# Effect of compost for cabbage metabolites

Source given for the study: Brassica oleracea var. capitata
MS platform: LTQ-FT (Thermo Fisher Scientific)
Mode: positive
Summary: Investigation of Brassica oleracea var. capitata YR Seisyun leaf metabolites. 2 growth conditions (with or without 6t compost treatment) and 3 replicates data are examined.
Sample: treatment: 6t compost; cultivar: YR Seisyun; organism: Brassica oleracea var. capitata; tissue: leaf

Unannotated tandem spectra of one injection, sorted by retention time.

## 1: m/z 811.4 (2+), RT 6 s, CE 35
666.2/12
667.0/4
679.8/18
680.5/37
681.4/3
722.7/14
728.2/4
736.7/100
737.5/23
788.2/18
789.0/6
793.3/6
794.0/7
801.8/3
1065.5/6
1066.6/6
1164.6/14
1165.6/14
1166.7/5
1221.6/5
1222.5/5

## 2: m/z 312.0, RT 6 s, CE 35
177.1/6
203.9/20
206.0/9
209.1/4
210.2/5
211.2/5
242.0/3
245.2/3
246.1/59
247.1/18
248.0/29
249.1/4
269.9/57
283.2/16
284.0/100

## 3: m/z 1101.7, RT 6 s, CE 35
339.1/4
390.9/4
485.2/23
486.2/4
504.2/5
514.5/5
536.2/5
607.2/12
632.3/5
647.3/33
665.3/100
891.5/8
892.2/5
970.5/6
988.6/7
1043.5/29
1083.6/34

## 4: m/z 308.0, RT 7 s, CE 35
175.0/8
180.2/4
202.1/32
208.1/7
209.2/8
244.1/90
245.1/11
266.0/54
280.0/100

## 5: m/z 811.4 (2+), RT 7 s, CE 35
665.9/12
666.6/11
680.1/86
681.0/9
722.8/26
727.8/6
736.3/93
737.0/100
788.1/28
789.0/7
793.2/11
794.1/7
802.1/7
994.5/6
995.5/4
1065.5/11
1066.5/7
1164.6/28
1165.6/15
1166.6/4
1221.6/9
1222.6/7

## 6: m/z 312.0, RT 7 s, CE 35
177.0/5
179.0/3
204.0/19
206.1/10
210.1/4
211.1/7
246.0/57
247.1/13
248.1/28
249.2/5
270.0/53
283.1/15
284.0/100

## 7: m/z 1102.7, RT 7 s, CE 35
339.2/5
485.3/15
486.3/14
504.3/5
607.2/10
608.3/4
632.4/4
647.3/32
648.4/13
665.3/100
666.3/39
745.3/4
834.5/4
891.4/5
892.4/11
970.5/4
971.5/4
989.5/4
1043.4/12
1044.5/11
1083.6/21
1084.6/18

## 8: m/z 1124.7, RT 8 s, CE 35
994.6/8
995.6/6
1037.6/4
1038.7/3
1065.7/100
1066.6/95
1095.7/4
1096.7/3
1105.7/22
1106.6/25

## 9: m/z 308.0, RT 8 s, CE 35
175.0/8
180.2/3
202.1/27
208.1/8
209.2/9
238.0/3
244.1/86
245.0/12
265.9/53
280.0/100

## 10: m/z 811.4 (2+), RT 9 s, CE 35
666.2/15
680.1/59
680.9/13
722.7/17
723.5/4
728.1/8
736.4/57
737.0/100
737.8/4
788.2/22
789.1/9
792.9/3
793.6/10
801.8/6
995.5/5
1065.5/8
1066.6/6
1164.5/16
1165.5/20
1166.5/6
1221.7/10
1222.6/7

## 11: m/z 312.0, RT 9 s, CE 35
177.0/4
204.1/16
206.0/9
209.0/3
211.1/5
245.3/5
246.1/56
247.1/13
248.1/28
269.2/5
270.1/59
283.1/10
284.0/100

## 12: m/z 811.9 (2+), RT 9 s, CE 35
666.3/14
667.0/4
680.2/48
681.0/20
723.1/14
727.7/3
728.6/5
736.8/100
737.5/42
788.6/26
793.3/4
794.1/9
802.2/10
995.5/5
1065.5/4
1066.4/9
1164.5/7
1165.6/18
1166.6/8
1222.6/7

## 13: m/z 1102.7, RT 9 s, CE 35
339.2/6
391.3/3
485.3/20
486.3/13
504.2/6
514.3/3
536.1/4
607.3/9
632.3/4
647.3/30
648.4/11
665.3/100
666.4/22
834.1/4
891.5/8
892.4/12
970.5/5
988.4/4
1043.5/17
1044.5/7
1083.6/22
1084.6/21

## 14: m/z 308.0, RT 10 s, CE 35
175.1/10
202.0/29
208.1/8
209.1/8
244.1/86
245.1/11
266.0/54
280.0/100

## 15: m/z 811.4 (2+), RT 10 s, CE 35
666.1/11
680.1/49
681.0/6
722.7/13
723.5/4
728.1/5
736.6/100
737.4/14
788.1/16
788.9/4
793.2/8
794.1/4
802.1/3
994.4/3
1065.5/8
1066.5/4
1164.6/16
1165.6/10
1166.5/4
1221.6/6
1222.6/5

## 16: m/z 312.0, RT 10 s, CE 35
177.1/6
204.0/20
205.0/3
206.0/8
209.2/3
210.1/7
211.1/6
245.2/6
246.1/59
247.0/19
248.0/32
249.2/3
269.8/55
283.1/17
284.0/100

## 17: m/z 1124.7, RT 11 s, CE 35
994.6/6
995.6/6
1037.7/4
1038.7/4
1065.7/80
1066.6/100
1095.7/4
1096.8/3
1105.7/22
1106.7/24

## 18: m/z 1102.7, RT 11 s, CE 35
339.1/7
391.3/4
485.3/24
486.3/17
487.3/4
504.2/4
598.3/6
607.3/10
632.4/4
647.3/28
648.4/16
665.3/100
666.4/51
891.5/6
892.5/10
970.4/4
971.4/9
989.5/5
1043.4/9
1044.5/16
1083.5/16
1084.6/26

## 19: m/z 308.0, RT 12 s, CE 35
175.0/8
202.1/30
208.1/6
209.1/10
237.9/4
244.1/79
245.1/10
266.0/56
280.0/100

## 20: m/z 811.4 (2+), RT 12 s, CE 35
308.2/3
666.1/14
679.8/16
680.5/42
681.5/4
722.7/12
728.1/6
736.7/100
737.6/16
788.2/21
789.0/7
793.6/14
801.8/3
994.5/3
1065.5/5
1066.5/6
1164.6/13
1165.6/14
1166.5/4
1221.6/4
1222.6/9

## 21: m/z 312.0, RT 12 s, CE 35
176.9/5
204.0/18
206.0/8
209.1/3
210.1/7
211.1/6
245.2/5
246.1/56
247.1/15
248.0/30
249.1/4
269.2/6
270.0/46
283.0/13
284.0/100

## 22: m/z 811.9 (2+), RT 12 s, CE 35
666.3/15
667.1/4
680.3/54
681.0/25
722.9/12
723.7/8
728.2/8
736.8/100
737.5/48
788.4/18
789.1/7
793.3/4
794.1/10
802.2/8
995.5/4
1065.5/5
1066.5/10
1164.6/10
1165.6/19
1166.6/9
1222.6/9
1223.6/4

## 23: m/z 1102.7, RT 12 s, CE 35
339.2/7
485.2/23
486.3/18
504.2/5
536.3/4
607.3/14
608.4/5
647.2/29
648.3/18
665.3/100
666.3/62
745.3/7
891.6/8
892.5/16
893.4/7
970.4/6
971.5/6
989.5/4
1043.5/14
1044.6/11
1083.7/24
1084.6/30

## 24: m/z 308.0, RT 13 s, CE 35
174.9/9
202.1/27
208.1/8
209.1/8
244.1/84
245.1/14
265.9/50
280.1/100

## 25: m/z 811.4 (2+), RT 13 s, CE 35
666.1/15
667.1/5
679.9/18
680.5/42
681.5/4
722.7/14
723.5/7
728.1/3
736.9/100
737.5/26
788.4/18
793.3/4
794.0/3
802.2/7
1065.6/4
1066.6/8
1164.6/7
1165.6/17
1166.6/7
1221.7/6
1222.7/10

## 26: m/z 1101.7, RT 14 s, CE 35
339.2/5
391.2/3
485.4/16
486.3/9
504.2/5
598.4/4
607.2/10
647.2/26
665.4/100
745.4/4
891.4/9
892.3/5
970.5/4
988.6/4
1043.4/26
1083.6/26

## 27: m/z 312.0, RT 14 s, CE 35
177.1/5
204.0/19
206.1/10
209.1/3
210.1/6
211.1/6
245.1/4
246.1/59
247.1/15
248.1/32
249.1/4
269.0/3
270.0/53
283.0/12
284.0/100

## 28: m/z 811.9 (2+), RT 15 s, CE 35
666.4/15
680.3/44
681.1/19
723.1/13
728.2/6
736.6/31
737.2/100
788.4/14
789.0/10
793.7/9
794.5/3
802.2/8
995.5/4
1065.5/4
1066.5/7
1164.6/7
1165.6/19
1166.6/7
1222.6/8

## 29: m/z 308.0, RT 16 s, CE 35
175.1/8
180.1/3
202.0/30
208.1/8
209.1/10
238.0/4
244.0/91
245.0/11
266.0/54
280.0/100

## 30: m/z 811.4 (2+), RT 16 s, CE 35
666.1/12
679.8/20
680.5/29
722.4/4
723.0/9
727.7/4
728.4/3
736.6/100
737.5/23
788.2/17
788.9/5
793.6/9
801.9/4
994.5/3
995.6/3
1065.5/6
1066.5/4
1164.6/14
1165.6/13
1166.6/4
1221.6/6
1222.6/6

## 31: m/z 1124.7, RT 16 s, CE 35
994.6/8
995.6/7
1038.6/4
1065.7/100
1066.6/96
1095.6/4
1096.7/4
1105.7/22
1106.7/24

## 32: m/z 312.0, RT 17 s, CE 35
177.0/7
204.0/22
205.1/3
206.1/9
210.1/6
211.1/6
242.1/3
245.2/7
246.1/62
247.1/17
248.1/36
249.1/4
269.2/8
270.0/53
282.4/4
283.2/21
284.1/100

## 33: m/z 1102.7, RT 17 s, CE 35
339.3/7
485.3/23
486.2/19
504.3/6
514.4/5
607.3/11
632.2/5
647.3/30
648.4/20
665.3/100
666.4/65
745.4/5
891.5/10
892.4/10
893.5/6
970.4/5
971.5/6
988.4/5
1043.4/11
1044.4/14
1083.7/21
1084.5/33

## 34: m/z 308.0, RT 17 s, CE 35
175.0/9
180.2/3
202.1/29
208.1/8
209.1/10
238.0/3
244.1/96
245.1/15
266.0/47
280.1/100

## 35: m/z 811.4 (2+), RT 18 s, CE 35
666.1/11
680.1/49
681.0/8
722.7/12
728.3/5
736.7/100
737.5/14
787.9/9
788.5/14
793.3/5
794.0/5
801.7/6
994.4/3
1065.4/7
1066.6/6
1164.6/14
1165.6/12
1166.7/3
1221.6/5
1222.5/5

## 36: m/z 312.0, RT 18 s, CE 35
177.1/5
182.0/4
203.9/24
206.0/10
209.2/5
210.2/6
211.2/7
246.0/65
247.1/14
248.1/29
269.9/68
283.2/15
284.1/100

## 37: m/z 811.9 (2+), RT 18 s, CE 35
665.9/3
666.8/11
680.3/39
681.1/11
723.1/13
728.1/5
737.0/100
738.0/6
788.3/12
789.1/7
793.7/7
802.1/5
1066.5/5
1164.5/6
1165.5/15
1166.6/6
1222.6/6

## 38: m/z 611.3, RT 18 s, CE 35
195.1/14
196.1/5
236.2/7
237.1/5
365.2/5
366.2/12
367.2/4
368.2/5
369.3/9
397.3/43
398.2/90
399.2/16
435.3/3
436.3/9
437.2/11
448.2/42
449.2/100
450.2/21
578.2/30
579.2/8
592.3/3
593.3/5

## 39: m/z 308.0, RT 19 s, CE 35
175.1/9
180.2/5
202.0/27
208.1/7
209.2/9
244.1/87
245.1/10
266.0/52
280.1/100

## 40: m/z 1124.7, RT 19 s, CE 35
994.6/8
995.6/7
1037.7/4
1038.8/3
1065.6/100
1066.6/93
1095.7/3
1096.7/4
1105.7/22
1106.7/25

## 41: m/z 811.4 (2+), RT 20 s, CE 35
666.1/15
666.9/6
680.1/62
681.0/20
722.6/11
723.5/5
727.8/5
736.3/47
737.0/100
737.9/5
788.2/24
789.1/8
793.6/13
802.0/6
994.6/5
995.6/5
1065.6/8
1066.6/9
1164.5/16
1165.5/19
1166.5/7
1222.5/11

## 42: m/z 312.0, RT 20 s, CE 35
177.0/5
179.0/4
204.0/20
206.0/8
209.1/4
210.2/6
211.1/6
245.2/6
246.1/52
247.1/15
248.1/30
249.0/5
269.2/5
270.0/54
283.2/17
284.0/100

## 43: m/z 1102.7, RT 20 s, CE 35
339.2/9
485.3/20
486.3/14
487.3/4
504.3/5
598.3/4
607.3/11
608.3/5
647.3/26
648.4/16
665.3/100
666.3/52
745.3/5
891.4/7
892.4/10
893.4/7
970.5/4
971.4/5
1043.4/9
1044.5/15
1083.5/19
1084.7/30

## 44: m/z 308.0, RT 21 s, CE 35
175.0/7
180.1/4
202.1/29
208.1/7
209.2/9
238.1/3
244.0/88
245.2/12
265.9/53
280.0/100

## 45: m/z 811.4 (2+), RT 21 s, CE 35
666.2/14
667.0/4
680.3/53
681.1/15
722.7/15
728.2/4
736.8/100
737.5/24
788.4/18
789.4/5
793.7/13
794.5/3
994.5/3
1065.5/6
1066.4/8
1164.6/10
1165.6/17
1166.6/4
1221.6/4
1222.6/9

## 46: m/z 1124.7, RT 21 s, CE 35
994.6/6
995.6/7
1038.7/6
1065.7/82
1066.6/100
1095.7/3
1096.7/3
1105.7/17
1106.7/27

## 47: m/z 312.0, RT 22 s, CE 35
177.1/5
204.1/19
206.0/10
210.1/6
211.1/7
246.0/50
247.1/10
248.1/29
249.2/4
270.0/49
283.9/100

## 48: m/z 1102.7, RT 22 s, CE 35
339.2/6
372.3/4
485.3/26
486.3/15
504.3/4
607.2/7
608.3/6
632.4/5
647.2/29
648.2/19
665.3/100
666.3/40
891.4/6
892.4/10
893.5/6
970.5/5
971.4/5
988.5/4
1043.4/13
1044.5/12
1083.6/18
1084.6/27

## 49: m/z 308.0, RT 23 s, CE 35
175.1/8
202.1/27
208.1/7
209.1/7
244.1/83
245.2/12
266.0/49
280.0/100

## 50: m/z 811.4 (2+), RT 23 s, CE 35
665.8/6
666.6/7
679.8/22
680.5/30
722.6/12
727.7/5
736.6/100
737.5/15
788.2/18
793.6/8
801.7/6
994.5/4
1065.6/7
1066.5/5
1164.5/16
1165.5/11
1166.7/3
1221.6/6
1222.7/7

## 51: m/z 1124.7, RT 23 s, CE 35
994.7/8
995.6/7
1037.7/3
1038.7/4
1065.7/100
1066.7/97
1095.7/4
1096.7/3
1105.6/23
1106.6/24

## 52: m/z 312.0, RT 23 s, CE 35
177.0/6
204.0/21
206.1/10
209.0/3
210.1/5
211.1/9
242.0/4
245.1/4
246.1/57
247.1/14
248.1/30
249.1/4
269.9/58
283.2/16
284.1/100

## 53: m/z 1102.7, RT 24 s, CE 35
339.1/6
372.3/4
485.3/23
486.3/18
504.4/3
607.3/10
608.5/5
632.4/3
647.3/30
648.4/15
665.3/100
666.3/39
891.4/7
892.4/14
893.4/4
970.5/6
971.6/6
989.6/3
1043.5/13
1044.5/11
1083.6/18
1084.6/25

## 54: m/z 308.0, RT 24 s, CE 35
175.0/8
180.1/3
202.0/24
208.0/8
209.1/9
244.1/79
245.1/11
265.9/54
280.0/100

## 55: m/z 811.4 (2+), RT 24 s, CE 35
665.8/6
666.5/9
679.8/26
680.5/27
722.7/12
727.7/3
736.6/100
737.5/15
788.2/19
789.0/3
793.4/4
794.1/3
801.8/7
994.5/4
1065.5/6
1066.5/4
1164.6/17
1165.6/11
1166.6/3
1221.5/6
1222.6/4

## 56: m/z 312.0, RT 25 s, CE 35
177.0/5
203.9/19
206.1/9
210.1/4
211.2/6
245.0/3
246.0/56
247.2/16
248.1/29
249.1/5
269.1/5
269.9/49
283.0/9
284.0/100

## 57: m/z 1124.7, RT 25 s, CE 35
994.5/6
995.6/8
1038.7/4
1065.7/52
1066.6/100
1096.7/4
1105.7/11
1106.7/26

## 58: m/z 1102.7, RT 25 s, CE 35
339.2/8
485.3/21
486.2/16
504.3/5
514.4/3
598.4/4
607.3/11
632.3/4
647.3/31
648.4/12
665.2/100
666.3/35
891.5/8
892.5/10
893.4/4
971.6/5
988.5/4
989.6/5
1043.4/11
1044.4/15
1083.6/22
1084.7/27

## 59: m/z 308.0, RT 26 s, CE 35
175.1/8
202.0/28
208.1/6
209.1/8
244.1/87
245.1/11
266.0/55
280.0/100

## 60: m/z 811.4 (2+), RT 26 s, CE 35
666.1/13
679.8/20
680.5/32
722.7/13
728.0/5
736.6/100
737.5/17
788.2/19
789.0/5
793.1/4
794.0/5
994.5/3
995.5/3
1065.6/7
1066.5/5
1164.5/15
1165.6/10
1166.6/3
1221.6/6
1222.6/5
